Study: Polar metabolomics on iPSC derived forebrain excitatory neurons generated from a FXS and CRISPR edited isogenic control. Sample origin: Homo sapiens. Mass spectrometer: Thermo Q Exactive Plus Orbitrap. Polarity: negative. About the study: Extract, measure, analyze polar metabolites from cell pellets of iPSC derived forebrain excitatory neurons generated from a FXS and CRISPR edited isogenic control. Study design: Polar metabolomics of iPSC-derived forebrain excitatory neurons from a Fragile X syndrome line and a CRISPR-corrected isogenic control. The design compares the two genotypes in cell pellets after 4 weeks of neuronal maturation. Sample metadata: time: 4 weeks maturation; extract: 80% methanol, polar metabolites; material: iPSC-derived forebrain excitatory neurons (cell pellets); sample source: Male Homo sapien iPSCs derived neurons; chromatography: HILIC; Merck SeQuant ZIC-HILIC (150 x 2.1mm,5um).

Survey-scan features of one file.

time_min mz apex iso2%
6.64 259.130 5.5e4 -
6.64 268.096 5.5e4 -
6.64 188.082 5.4e4 -
6.64 239.068 5.3e4 -
6.64 206.068 5.3e4 -
6.64 174.061 5.3e4 -
6.64 270.111 5.2e4 -
6.64 215.104 5.2e4 -
6.64 139.014 5.1e4 -
6.64 226.084 5.1e4 -
6.64 259.095 5.0e4 -
6.64 137.071 5.0e4 -
6.64 144.066 4.6e4 -
6.64 180.033 4.5e4 -
6.64 245.115 4.4e4 -
6.64 265.085 4.3e4 -
6.64 273.111 4.2e4 -
6.64 256.095 4.1e4 -
6.64 251.069 3.9e4 -
6.64 283.131 3.8e4 -
6.64 305.127 3.8e4 -
6.64 256.120 3.8e4 -
6.64 247.095 3.7e4 -
6.64 241.120 3.7e4 -
6.64 284.127 3.7e4 -
6.64 279.100 3.6e4 -
6.64 113.023 3.5e4 -
6.64 140.985 3.3e4 -
6.64 235.083 3.3e4 -
6.66 117.068 7.7e4 -
6.66 226.996 6.7e4 -
6.68 254.015 8.0e4 -
6.69 253.117 1.1e5 -
6.71 187.097 1.3e5 -
6.71 170.081 3.3e4 -
6.73 154.086 5.9e4 -
6.73 71.012 5.3e4 -
6.76 115.029 9.0e4 -
6.76 162.030 8.5e4 -
6.76 218.068 7.5e4 -
6.76 123.030 5.6e4 -
6.76 238.073 5.3e4 -
6.76 93.044 5.1e4 -
6.76 131.060 5.1e4 -
6.76 214.109 5.0e4 -
6.76 72.008 4.3e4 -
6.76 97.003 4.1e4 -
6.76 90.932 3.8e4 -
6.76 226.092 3.7e4 -
6.76 180.041 3.4e4 -
6.76 127.014 3.3e4 -
6.78 117.020 1.5e5 -
6.78 260.013 8.9e4 -
6.78 119.043 7.0e4 -
6.78 139.006 6.0e4 -
6.78 141.029 5.3e4 -
6.78 115.002 4.9e4 -
6.78 134.972 4.1e4 -
6.78 113.023 3.7e4 -
6.78 72.992 3.5e4 -
6.80 325.070 3.2e4 -
6.83 192.087 9.2e4 -
6.83 306.120 5.6e4 -
6.83 167.107 5.6e4 -
6.83 168.033 4.8e4 -
6.83 212.039 3.6e4 -
6.85 154.946 2.1e5 -
6.85 132.029 1.6e5 -
6.85 154.047 8.4e4 -
6.85 172.046 6.6e4 -
6.85 142.998 6.6e4 -
6.85 188.023 6.2e4 -
6.85 103.998 6.2e4 -
6.85 77.968 5.1e4 -
6.85 221.104 4.5e4 -
6.85 102.018 3.9e4 -
6.85 140.985 3.6e4 -
6.85 96.044 3.4e4 -
6.86 325.144 5.1e4 -
6.86 291.094 3.7e4 -
6.88 146.965 2.4e5 -
6.88 128.009 2.2e5 -
6.88 152.001 1.9e5 -
6.88 114.059 1.8e5 -
6.88 116.059 1.3e5 -
6.88 165.091 9.2e4 -
6.88 114.060 9.1e4 -
6.88 200.023 8.7e4 -
6.88 199.033 6.0e4 -
6.88 114.043 5.9e4 -
6.88 272.078 5.9e4 -
6.88 114.047 5.6e4 -
6.88 126.055 5.1e4 -
6.88 269.099 4.7e4 -
6.88 158.081 4.7e4 -
6.88 220.101 4.2e4 -
6.88 114.067 4.1e4 -
6.88 170.081 4.1e4 -
6.88 192.066 4.0e4 -
6.88 164.065 3.8e4 -
6.88 123.901 3.5e4 -
6.88 236.125 3.3e4 -
6.88 265.148 3.7e4 -
6.90 115.052 1.0e5 -
6.90 221.154 8.0e4 -
6.90 203.013 7.0e4 -
6.90 127.075 5.1e4 -
6.90 288.021 4.4e4 -
6.90 217.084 4.3e4 -
6.90 294.135 3.3e4 -
6.92 117.019 1.6e5 -
6.92 95.979 1.5e5 -
6.92 94.003 1.3e5 -
6.92 105.018 1.1e5 -
6.92 138.022 5.5e4 -
6.92 166.017 5.3e4 -
6.92 189.041 5.3e4 -
6.92 199.098 4.8e4 -
6.92 119.035 4.8e4 -
6.92 234.100 4.3e4 -
6.92 149.071 4.3e4 -
6.92 134.054 4.0e4 -
6.92 180.041 3.8e4 -
6.92 178.073 3.8e4 -
6.92 135.038 3.8e4 -
6.92 188.082 3.5e4 -
6.92 185.154 3.5e4 -
6.92 123.066 3.4e4 -
6.92 236.005 3.3e4 -
6.92 300.026 3.3e4 -
6.95 96.976 1.0e5 -
6.95 391.155 8.6e4 -
6.95 317.112 8.2e4 -
6.95 165.018 8.1e4 -
6.95 163.039 7.1e4 -
6.95 173.008 6.6e4 -
6.95 285.039 4.1e4 -
6.95 341.109 3.7e4 -
6.95 235.134 3.5e4 -
6.95 379.086 3.3e4 -
6.95 354.032 7.3e4 -
6.97 265.044 1.6e5 -
6.97 182.963 6.2e4 -
6.97 339.094 5.7e4 -
6.98 383.123 1.5e5 3
7.00 117.019 1.8e5 -
7.00 405.105 6.8e4 -
7.00 136.014 6.6e4 -
7.00 146.046 6.5e4 -
7.00 197.057 5.7e4 -
7.00 258.099 5.6e4 -
7.00 195.067 5.2e4 -
7.00 192.077 5.1e4 -
7.00 208.062 4.6e4 -
7.00 114.094 4.6e4 -
7.00 137.054 4.2e4 -
7.00 174.041 4.1e4 -
7.00 144.066 3.6e4 -
7.00 176.065 3.6e4 -
7.00 226.092 3.3e4 -
7.02 404.105 3.4e4 -
7.04 242.041 1.2e5 -
7.04 308.013 6.4e4 -
7.04 301.077 5.5e4 -
7.04 127.075 3.8e4 -
7.04 103.039 3.4e4 -
7.09 253.086 1.2e5 -
7.09 283.069 3.4e4 -
7.12 238.080 4.5e4 -
7.12 214.109 4.2e4 -
7.14 117.019 9.6e4 -
7.14 190.062 5.9e4 -
7.14 156.066 3.9e4 -
7.16 95.060 4.5e4 -
7.16 215.068 4.2e4 -
7.16 158.126 3.7e4 -
7.16 153.066 3.3e4 -
7.19 156.942 9.2e4 -
7.19 120.065 5.3e4 -
7.19 157.086 5.1e4 -
7.19 197.083 4.2e4 -
7.19 312.011 3.4e4 -
7.19 127.014 3.2e4 -
7.21 100.984 8.7e4 -
7.21 122.966 5.7e4 -
7.21 174.954 4.1e4 -
7.21 178.073 3.4e4 -
7.21 107.049 3.3e4 -
7.22 228.932 9.6e4 -
7.24 211.097 5.8e4 -
7.24 173.957 5.8e4 -
7.24 144.066 3.7e4 -
7.24 192.066 3.4e4 -
7.24 140.977 3.4e4 -
7.26 188.939 3.5e4 -
7.26 141.091 3.4e4 -
7.28 222.915 4.9e4 -
7.28 115.002 4.2e4 -
7.28 220.101 3.9e4 -
7.31 287.052 1.1e5 -
7.31 126.019 4.9e4 -
7.31 151.039 4.2e4 -
7.31 186.067 3.7e4 -
7.33 90.970 2.4e5 -
7.33 107.037 9.3e4 -
7.33 403.556 5.0e4 -
7.33 180.957 4.6e4 -
7.33 108.032 4.5e4 -
7.33 119.035 4.2e4 -
7.33 122.054 3.7e4 -
7.33 164.057 3.5e4 -
7.33 186.041 3.5e4 -
7.33 182.056 3.4e4 -
7.33 217.084 3.4e4 -
7.36 76.003 1.1e5 -
7.36 74.992 7.6e4 -
7.36 220.007 6.7e4 -
7.36 126.030 4.7e4 -
7.36 93.044 4.4e4 -
7.36 100.003 4.3e4 -
7.38 78.918 2.2e5 -
7.38 90.932 4.1e4 -
7.40 221.997 7.1e4 -
7.40 255.822 4.4e4 -
7.40 257.819 4.0e4 -
7.40 129.045 3.3e4 -
7.45 167.836 7.1e4 -
7.45 260.980 3.7e4 -
7.48 168.835 1.5e5 -
7.48 169.833 1.1e5 -
7.48 245.114 9.1e4 -
7.48 254.882 6.3e4 -
7.48 135.894 6.2e4 -
7.48 174.828 4.6e4 -
7.50 167.020 2.0e5 -
7.50 217.030 1.8e5 -
7.50 199.804 1.7e5 -
7.50 172.829 1.5e5 -
7.50 173.008 1.4e5 -
7.50 142.040 1.1e5 -
7.50 212.883 7.2e4 -
7.50 171.831 6.7e4 -
7.50 208.985 6.3e4 -
7.50 226.012 6.2e4 -
7.50 197.083 5.9e4 -
7.50 252.884 5.6e4 -
7.50 147.055 5.2e4 -
7.50 201.801 4.5e4 -
7.50 258.837 4.0e4 -
7.50 226.084 3.5e4 -
7.50 72.992 3.5e4 -
7.50 214.109 3.4e4 -
7.50 255.837 3.3e4 -
7.53 136.891 1.6e5 -
7.53 107.037 9.1e4 -
7.53 104.024 8.6e4 -
7.53 219.088 6.2e4 -
7.53 187.073 6.0e4 -
7.53 153.030 5.9e4 -
7.53 260.998 5.9e4 -
7.53 182.056 5.8e4 -
7.53 136.014 5.3e4 -
7.53 198.808 4.9e4 -
7.53 236.105 4.8e4 -
7.53 329.153 4.7e4 -
7.53 186.067 4.5e4 -
7.53 174.828 4.3e4 -
7.53 131.043 4.0e4 -
7.53 283.030 3.9e4 -
7.53 192.988 3.4e4 -
7.55 275.935 6.0e4 -
7.55 212.928 5.7e4 -
7.55 238.007 3.7e4 -
7.55 266.999 3.4e4 -
7.55 328.169 2.4e5 38
7.55 417.180 6.7e4 31
7.55 262.996 5.2e4 -
7.57 209.934 2.1e5 -
7.57 276.932 1.8e5 -
7.57 239.003 1.4e5 -
7.57 311.912 9.7e4 -
7.57 211.931 7.8e4 -
7.57 200.806 7.6e4 -
7.57 329.923 7.6e4 -
7.57 257.925 7.4e4 -
7.57 201.088 6.9e4 -
7.57 295.932 5.7e4 -
7.57 84.019 5.4e4 -
7.57 293.936 5.2e4 -
7.57 316.981 4.3e4 -
7.58 281.980 6.4e4 -
7.58 311.045 3.8e4 -
7.60 178.071 1.4e5 -
7.60 140.871 1.2e5 -
7.60 234.921 1.1e5 -
7.60 253.086 9.1e4 -
7.60 144.865 6.4e4 -
7.60 406.903 6.3e4 13
7.60 224.020 5.6e4 -
7.60 259.921 5.3e4 -
7.60 211.097 4.5e4 -
7.60 277.932 4.5e4 -
7.60 74.961 4.3e4 -
7.60 335.902 3.3e4 -
7.60 289.909 5.9e4 -
7.62 284.049 1.7e5 -
7.62 233.924 1.6e5 -
7.62 259.985 1.5e5 72
7.62 155.910 1.3e5 -
7.62 287.912 1.3e5 -
7.62 336.899 1.3e5 11
7.62 363.023 1.3e5 5
7.62 150.886 1.2e5 -
7.62 295.097 1.1e5 -
7.62 270.798 9.6e4 -
7.62 152.883 9.4e4 -
7.62 418.113 9.1e4 28
7.62 110.975 7.4e4 -
7.62 283.977 5.4e4 -
7.62 210.842 4.8e4 -
7.62 263.979 4.1e4 -
7.62 362.027 4.1e4 -
7.62 182.861 4.0e4 -
7.62 441.000 3.8e4 -
7.62 306.013 3.5e4 -
7.62 275.963 3.4e4 -
7.65 207.068 2.4e5 -
7.65 202.038 2.0e5 -
7.65 364.889 1.7e5 54
7.65 190.892 1.6e5 -
7.65 132.945 1.4e5 -
7.65 192.889 1.1e5 -
7.65 348.888 5.1e4 -
7.65 371.137 4.8e4 -
7.65 208.845 4.3e4 -
7.65 442.867 4.1e4 -
7.65 290.906 3.8e4 -
7.65 293.891 3.7e4 -
7.65 304.016 3.3e4 -
7.67 174.946 1.4e5 -
7.67 370.869 1.3e5 29
7.67 154.915 1.1e5 -
7.67 206.071 6.5e4 -
7.67 346.879 6.4e4 -
7.67 137.939 4.6e4 -
7.67 217.059 4.3e4 -
7.67 258.073 3.7e4 -
7.69 94.003 1.7e5 -
7.69 140.045 1.4e5 -
7.69 147.030 1.4e5 -
7.69 137.046 1.2e5 -
7.69 229.084 1.1e5 -
7.69 135.944 1.1e5 -
7.69 197.957 9.8e4 -
7.69 118.004 9.1e4 -
7.69 218.068 8.8e4 -
7.69 220.083 8.4e4 -
7.69 251.106 8.2e4 -
7.69 257.116 8.0e4 -
7.69 246.099 6.4e4 -
7.69 190.062 6.2e4 -
7.69 227.069 6.0e4 -
7.69 199.953 5.3e4 -
7.69 234.099 4.9e4 -
7.69 242.068 4.9e4 -
7.69 126.030 4.8e4 -
7.69 127.050 4.7e4 -
7.69 231.099 4.6e4 -
7.69 271.095 4.5e4 -
7.69 238.085 4.5e4 -
7.69 156.912 4.4e4 -
7.69 280.096 4.3e4 -
7.69 221.067 4.1e4 -
7.69 266.081 4.1e4 -
7.69 236.094 3.9e4 -
7.69 430.836 3.9e4 -
7.69 270.111 3.9e4 -
7.69 281.107 3.7e4 -
7.69 273.111 3.6e4 -
7.69 224.057 3.5e4 -
7.69 225.054 3.4e4 -
7.69 235.083 3.4e4 -
7.69 233.104 3.3e4 -
7.69 229.049 3.3e4 -
7.72 346.891 1.3e5 -
7.72 219.052 7.2e4 -
7.72 220.101 5.9e4 -
7.72 112.922 5.4e4 -
7.72 286.048 4.1e4 -
7.74 288.877 7.6e4 -
7.74 200.951 3.5e4 -
7.77 212.883 3.6e4 -
7.79 286.880 1.2e5 -
7.79 130.929 1.2e5 -
7.79 112.998 1.1e5 -
7.79 163.039 6.0e4 -
7.79 86.939 4.4e4 -
7.82 310.902 2.2e5 -
7.82 248.054 1.8e5 -
7.82 196.065 1.7e5 -
